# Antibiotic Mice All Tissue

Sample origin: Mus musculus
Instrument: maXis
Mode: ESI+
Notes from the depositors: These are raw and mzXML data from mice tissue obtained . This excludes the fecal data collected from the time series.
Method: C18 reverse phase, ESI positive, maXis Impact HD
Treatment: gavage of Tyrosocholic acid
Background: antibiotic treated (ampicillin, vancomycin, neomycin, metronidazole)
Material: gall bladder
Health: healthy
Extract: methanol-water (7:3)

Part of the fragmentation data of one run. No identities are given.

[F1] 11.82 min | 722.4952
#m/e,RelativeIntensity
163.0011,4.39
184.0726,4.25
307.9759,4.75
327.2136,5.40
363.1822,4.68
383.1346,5.91
419.0529,4.32
437.1947,4.39
439.2119,10.88
495.2241,16.36
495.2681,66.26
496.2693,22.55
551.2502,4.25
551.3248,87.26
552.2632,4.61
552.3309,30.05
553.3302,9.73
607.3943,60.89
608.2631,5.40
608.4001,13.68
609.4019,5.26
639.4977,12.10
640.4944,7.06
663.4539,48.93
664.4124,9.22
664.4593,14.62
665.4325,4.47
685.4359,100.00
686.4235,12.54

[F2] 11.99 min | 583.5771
#m/e,RelativeIntensity
82.0634,1.89
95.0867,1.84
123.1114,1.59
170.1918,1.59
252.2273,1.73
252.2616,16.08
253.2695,2.00
256.2648,2.94
264.2650,100.00
265.2656,16.32
266.2653,3.00
281.2904,2.22
282.2729,15.89
283.2870,4.40
520.5027,3.22
521.4943,1.86
522.5229,1.76

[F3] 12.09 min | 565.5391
#m/e,RelativeIntensity
111.1241,6.53
119.0802,7.73
187.8261,6.07
250.2410,10.49
262.2491,100.00
263.2561,10.86
264.2595,7.36
280.2578,18.58
308.2501,5.52
365.0393,5.70

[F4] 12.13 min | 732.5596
#m/e,RelativeIntensity
184.0312,6.05
184.0756,100.00
185.0756,5.55
560.4415,5.06
560.5036,15.17
560.5340,16.33
561.4935,5.72
562.5281,6.05
588.5172,4.97

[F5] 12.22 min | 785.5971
#m/e,RelativeIntensity
184.0410,15.81
184.0707,100.00
185.0733,13.49
186.0774,4.50
369.4107,5.27
560.4989,4.50

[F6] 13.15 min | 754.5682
#m/e,RelativeIntensity
85.0871,3.75
86.0932,2.64
98.9859,2.72
105.0711,2.96
123.1207,2.72
131.0857,2.68
133.0875,2.43
142.1659,3.42
146.9845,15.11
147.0735,3.25
148.9870,2.76
150.0952,3.21
163.1512,2.84
164.1174,3.34
184.0714,100.00
194.1136,3.30
229.1386,3.38
253.2877,3.17
314.1215,2.47
361.2777,7.95
362.2797,4.86
364.2620,2.59
387.2970,2.64
389.3080,6.88
390.2953,3.79
392.2624,2.76
511.2952,2.92
549.4879,4.70
571.4753,6.92
572.4679,3.25
582.8642,2.84
612.5297,2.68
613.5620,14.75
614.5574,3.34
615.5583,2.64
695.4681,5.68

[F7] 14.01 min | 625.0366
#m/e,RelativeIntensity
289.9424,1.69
353.9569,1.40
393.9697,2.62
395.9616,1.06
413.9771,1.85
415.9681,1.83
455.9891,2.59
457.9851,1.40
475.9943,2.99
477.9891,7.95
540.0049,13.77
541.0076,2.49
558.0187,4.85
622.0293,100.00
623.0321,24.32
